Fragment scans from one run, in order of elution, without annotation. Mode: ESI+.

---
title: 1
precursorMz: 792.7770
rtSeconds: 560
mz_array: [756.7458,757.7470,757.2438,227.0134,441.0692,217.1407,789.8003,381.2951,758.7475,758.2516]
intensity_array: [10000,7346,6311,4543,2832,2566,2566,2537,2301,2153]

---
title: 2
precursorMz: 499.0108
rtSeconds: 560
mz_array: [227.0159,159.0097,228.0157,497.4173,229.2183,299.0967,229.0191,295.0139,153.1693,258.1066]
intensity_array: [10000,5654,1832,1111,1072,1053,1033,975,916,897]

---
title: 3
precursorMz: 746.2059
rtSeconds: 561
mz_array: [227.0183,743.7682,744.3862,266.0336,214.2189,744.2626,271.0623,726.0699,337.2008,663.7526]
intensity_array: [10000,9527,6449,6034,5859,5859,4676,4676,4378,3963]

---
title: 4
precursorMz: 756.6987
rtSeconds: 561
mz_array: [753.7594,227.0052,266.0279,431.0121,753.6915,711.5545,755.0211,577.3814,752.0927,711.6978]
intensity_array: [10000,9038,7852,6890,6297,5186,5186,4963,4814,4593]

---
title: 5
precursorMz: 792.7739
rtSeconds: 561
mz_array: [757.2196,756.7092,757.7170,482.4356,758.2375,227.0052,758.7150,533.4794,415.3754,131.0202]
intensity_array: [10000,9912,4968,2040,1937,1670,1649,1402,1299,1237]

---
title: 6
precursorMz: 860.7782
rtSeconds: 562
mz_array: [792.7910,793.7877,857.8793,858.8743,794.8103,376.4259,227.0125,575.4827,858.8148,795.7860]
intensity_array: [10000,5156,2771,2061,1644,1453,1407,1070,1025,754]

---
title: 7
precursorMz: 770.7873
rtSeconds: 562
mz_array: [262.3180,227.0072,263.3248,159.0016,363.0164,107.1154,280.3345,488.4210,574.7015,513.4613]
intensity_array: [10000,9525,2993,2947,2403,1950,1950,1950,1881,1791]

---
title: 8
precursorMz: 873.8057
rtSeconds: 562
mz_array: [227.0069,869.8516,266.0274,431.0233,470.0355,363.0125,871.8505,159.0070,870.7818,290.8909]
intensity_array: [10000,7701,7513,7368,4881,4115,4115,3923,3637,3492]

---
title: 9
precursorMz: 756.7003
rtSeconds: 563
mz_array: [226.9905,753.7259,754.7058,754.2075,736.3627,362.9831,724.3675,642.5441,753.2972,711.6005]
intensity_array: [10000,9760,8651,6269,5237,5077,5000,4760,4760,4683]

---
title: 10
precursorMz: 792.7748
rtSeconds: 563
mz_array: [756.6592,757.1605,757.6618,226.9920,758.1682,482.4009,184.9155,789.7219,185.0760,266.0096]
intensity_array: [10000,9587,5849,2239,2222,1806,1281,1250,1189,1127]

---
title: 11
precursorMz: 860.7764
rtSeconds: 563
mz_array: [792.7314,793.7347,860.7892,857.8165,226.9929,858.8222,794.7460,362.9911,377.3242,266.0091]
intensity_array: [10000,4355,3450,2410,2096,1980,1947,1254,1122,1072]

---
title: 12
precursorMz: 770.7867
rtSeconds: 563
mz_array: [262.2986,226.9912,158.9915,365.1974,362.9857,280.3131,485.3922,263.3017,250.2899,135.1425]
intensity_array: [10000,9009,5621,3639,2872,2773,2277,2178,2055,2006]

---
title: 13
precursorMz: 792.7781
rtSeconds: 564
mz_array: [792.7709,757.1955,756.6987,757.6927,482.4079,758.7009,758.1999,226.9990,130.0132,158.9960]
intensity_array: [10000,5562,4885,2644,1257,1138,1086,916,650,607]

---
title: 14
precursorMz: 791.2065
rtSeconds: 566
mz_array: [756.7353,757.2386,757.7415,227.0154,758.2303,351.1497,788.8065,130.0278,266.0347,447.5359]
intensity_array: [10000,9155,3589,1697,1526,1074,806,793,696,696]

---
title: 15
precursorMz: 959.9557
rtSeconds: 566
mz_array: [227.0132,363.0215,380.0235,645.5767,159.0058,489.0154,957.9645,700.6702,955.9725,266.0294]
intensity_array: [10000,3690,2896,2856,2818,2579,2579,2460,2460,2381]

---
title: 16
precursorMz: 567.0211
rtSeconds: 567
mz_array: [226.9953,158.9960,282.3433,198.0187,232.9589,227.0329,285.1403,386.9306,228.9937,310.3777]
intensity_array: [10000,5957,3069,1913,1841,1769,1588,1588,1553,1553]

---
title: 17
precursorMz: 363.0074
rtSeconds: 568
mz_array: [226.9944,158.9963,301.0851,361.2661,133.1200,203.0923,98.8688,254.1591,319.2459,361.2219]
intensity_array: [10000,9653,2241,2198,1940,1897,1810,1810,1810,1724]

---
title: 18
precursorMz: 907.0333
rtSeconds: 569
mz_array: [363.0017,226.9971,567.0065,431.0028,499.0053,872.8111,634.9960,904.8340,568.0123,903.8527]
intensity_array: [10000,9302,6353,5166,4651,3831,3191,3069,2888,2734]

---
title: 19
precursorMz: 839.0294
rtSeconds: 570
mz_array: [227.0049,159.0029,363.0147,295.0153,431.0179,266.0261,585.4731,399.2164,370.2512,223.1577]
intensity_array: [10000,2937,2888,2466,979,942,867,818,781,756]

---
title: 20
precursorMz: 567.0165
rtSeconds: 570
mz_array: [227.0044,158.9996,159.0233,90.9935,299.2588,299.0937,228.0088,363.0134,395.4070,93.0058]
intensity_array: [10000,4111,3379,2230,2056,1951,1742,1742,1708,1603]

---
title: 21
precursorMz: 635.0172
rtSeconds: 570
mz_array: [227.0044,159.0029,90.9987,363.0083,120.0029,275.0580,102.0553,632.9088,295.0203,296.1432]
intensity_array: [10000,5142,1877,1714,1455,1432,1315,1292,1267,1174]

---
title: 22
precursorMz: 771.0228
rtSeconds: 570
mz_array: [227.0060,363.0129,431.0187,262.3132,499.0195,567.0114,767.7006,432.0202,590.6967,767.7988]
intensity_array: [10000,4187,4109,2546,2032,1902,1311,1169,1158,994]

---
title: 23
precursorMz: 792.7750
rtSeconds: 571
mz_array: [756.6863,757.1889,226.9944,266.0067,158.9986,757.6909,130.0089,744.3297,199.0139,606.0314]
intensity_array: [10000,8544,6250,4126,3832,3416,2875,2667,2583,2583]

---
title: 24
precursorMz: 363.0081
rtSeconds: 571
mz_array: [158.9969,227.0004,361.3348,361.2335,121.0907,328.2809,243.1625,319.2625,179.1105,95.1030]
intensity_array: [10000,7466,3530,2942,2307,2081,2036,2036,1991,1946]

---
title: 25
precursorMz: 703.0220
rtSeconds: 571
mz_array: [226.9991,158.9962,363.0055,228.0039,295.0008,299.7376,158.1541,90.9905,287.1410,336.0695]
intensity_array: [10000,6406,2595,1461,1346,969,952,920,903,870]

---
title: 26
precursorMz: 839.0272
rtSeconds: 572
mz_array: [226.9992,363.0001,158.9981,566.9901,227.9964,431.0000,266.0141,756.6690,432.0034,295.0031]
intensity_array: [10000,2913,2294,1108,967,945,924,870,826,793]

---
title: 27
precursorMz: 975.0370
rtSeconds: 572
mz_array: [226.9978,431.0023,567.0055,362.9995,499.0059,635.0033,703.0091,158.9960,839.0207,227.9995]
intensity_array: [10000,7432,5522,4558,4502,3123,2983,2900,2708,2126]

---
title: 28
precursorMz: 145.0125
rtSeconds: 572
mz_array: [103.9770,131.9897,133.9870,105.9763,123.9900,121.9923,133.9198,113.0383,100.0947,122.9998]
intensity_array: [10000,9722,5063,3650,3369,3013,1149,916,807,776]

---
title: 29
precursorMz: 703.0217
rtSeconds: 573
mz_array: [226.9959,158.9955,362.9963,227.9949,366.9692,259.1605,364.0133,147.0089,220.2307,666.0911]
intensity_array: [10000,4111,1504,1477,629,583,547,511,511,511]

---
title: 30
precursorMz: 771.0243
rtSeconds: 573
mz_array: [226.9970,362.9963,430.9971,158.9968,498.9945,567.0002,635.0070,262.3019,363.9936,590.6593]
intensity_array: [10000,3467,3149,2139,2111,1910,1575,1083,1001,938]

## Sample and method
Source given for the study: LapTop
Acquired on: maXis
Study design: 47 runs from 96-well plate positions, measured on a maXis instrument.
Study: LapTop v2
MassIVE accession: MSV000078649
